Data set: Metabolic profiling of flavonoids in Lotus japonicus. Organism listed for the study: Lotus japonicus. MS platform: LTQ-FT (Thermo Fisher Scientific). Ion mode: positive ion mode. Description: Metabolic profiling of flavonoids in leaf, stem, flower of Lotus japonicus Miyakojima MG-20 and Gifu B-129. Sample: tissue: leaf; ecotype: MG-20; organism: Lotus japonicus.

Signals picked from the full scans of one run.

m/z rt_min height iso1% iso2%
995.461 52.59 2.9e4 - -
455.973 52.59 2.8e4 - -
822.983 52.59 2.8e4 - -
1117.087 52.59 2.8e4 - -
344.906 52.59 2.7e4 - -
408.501 52.59 2.7e4 37 -
346.903 52.59 2.4e4 - -
607.271 52.59 2.2e4 - -
588.916 52.59 2.0e4 - -
324.035 52.59 2.0e4 - -
437.963 52.59 2.0e4 - -
297.104 52.59 1.9e4 - -
928.917 52.59 1.9e4 - -
378.032 52.59 1.8e4 - -
579.275 52.59 1.7e4 - -
439.960 52.59 1.6e4 - -
265.641 52.59 1.6e4 - -
311.997 52.60 5.6e4 27 -
821.002 52.63 5.5e4 - -
841.382 52.76 1.0e5 80 -
924.923 52.76 9.6e4 26 51
304.645 52.76 9.2e4 50 -
260.114 52.76 8.6e4 - -
408.497 52.76 7.3e4 - -
379.041 52.76 7.0e4 - -
377.044 52.76 6.8e4 - -
407.499 52.76 6.3e4 - -
607.270 52.76 4.9e4 - -
311.003 52.76 4.5e4 - -
457.971 52.76 4.5e4 - -
1163.627 52.76 4.5e4 55 56
678.130 52.76 4.0e4 - -
455.974 52.76 4.0e4 - -
822.983 52.76 3.9e4 - -
995.463 52.76 3.6e4 58 -
405.462 52.76 3.5e4 - -
811.398 52.76 3.1e4 - -
920.926 52.76 2.4e4 - -
406.500 52.76 2.3e4 - -
928.915 52.76 2.2e4 - -
